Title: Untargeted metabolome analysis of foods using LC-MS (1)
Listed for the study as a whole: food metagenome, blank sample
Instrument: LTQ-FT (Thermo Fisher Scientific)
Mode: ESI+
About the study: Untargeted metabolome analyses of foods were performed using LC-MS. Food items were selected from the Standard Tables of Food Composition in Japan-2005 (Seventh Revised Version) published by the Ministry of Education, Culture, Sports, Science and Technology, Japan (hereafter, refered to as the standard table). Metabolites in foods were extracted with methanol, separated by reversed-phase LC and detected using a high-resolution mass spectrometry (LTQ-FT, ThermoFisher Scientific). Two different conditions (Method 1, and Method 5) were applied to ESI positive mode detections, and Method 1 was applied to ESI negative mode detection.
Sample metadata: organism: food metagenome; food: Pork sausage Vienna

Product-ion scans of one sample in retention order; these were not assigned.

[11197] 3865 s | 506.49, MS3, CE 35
mz                 Relative intensity
-------------------------------------
447.375            100

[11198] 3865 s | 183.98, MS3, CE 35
mz                 Relative intensity
-------------------------------------
60.249             9
68.090             6
71.022             10
85.899             100
125.002            40
166.239            7

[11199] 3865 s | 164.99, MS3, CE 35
mz                 Relative intensity
-------------------------------------
128.385            5
129.021            28
136.963            10
146.934            100

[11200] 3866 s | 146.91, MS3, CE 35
mz                 Relative intensity
-------------------------------------
68.785             32
102.900            23
111.058            30
128.851            100

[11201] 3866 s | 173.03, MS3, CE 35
mz                 Relative intensity
-------------------------------------
58.817             9
60.368             11
93.023             10
101.248            16
114.745            100
117.047            37
144.926            4
153.718            4

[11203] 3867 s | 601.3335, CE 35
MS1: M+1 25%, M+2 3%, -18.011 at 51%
mz                 Relative intensity
-------------------------------------
251.202            8
269.239            13
270.930            34
306.308            9
385.353            13
401.856            9
438.087            20
439.185            13
473.170            10
489.479            28
524.420            18
533.666            15
544.977            31
551.653            45
560.748            14
584.354            100
585.360            28
593.106            16

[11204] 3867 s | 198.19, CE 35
mz                 Relative intensity
-------------------------------------
66.958             28
69.082             56
83.068             56
95.008             27
96.900             100
106.965            67
111.146            22
121.049            42
128.144            25
135.128            42
137.055            18
137.934            16
139.088            24
152.085            55
157.037            18
162.212            19
163.180            47
180.023            95

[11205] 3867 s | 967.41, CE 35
mz                 Relative intensity
-------------------------------------
415.194            23
508.528            33
554.327            28
779.618            48
861.438            100
932.457            24
937.686            20

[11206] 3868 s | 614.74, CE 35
mz                 Relative intensity
-------------------------------------
300.288            43
360.067            23
370.064            32
389.273            25
411.297            27
416.180            30
417.297            63
463.529            29
501.141            41
515.169            32
529.158            23
554.394            22
556.318            36
567.277            28
571.420            23
586.492            46
596.587            100
597.402            37

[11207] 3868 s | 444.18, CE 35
mz                 Relative intensity
-------------------------------------
184.021            10
191.139            6
327.259            5
329.410            8
331.263            100
357.221            9
368.133            8
370.092            15
383.452            7
387.766            9
397.461            24
403.141            10
417.465            6
426.298            27
430.105            15
435.024            13

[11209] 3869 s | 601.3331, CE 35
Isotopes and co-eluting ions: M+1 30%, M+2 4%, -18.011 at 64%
mz                 Relative intensity
-------------------------------------
263.089            22
323.312            10
354.404            10
456.536            14
470.559            13
494.506            10
542.922            12
545.473            11
553.070            13
558.246            30
565.963            17
570.341            9
583.288            23
584.397            100
585.988            24
587.005            50
589.558            30
593.500            18

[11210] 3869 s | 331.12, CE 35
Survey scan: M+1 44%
mz                 Relative intensity
-------------------------------------
179.200            18
210.054            26
221.201            13
225.170            83
238.131            21
239.141            28
241.223            14
243.233            34
253.072            60
256.201            23
269.083            16
271.150            74
281.183            27
284.926            15
299.091            100
302.179            15
303.295            40
313.204            75
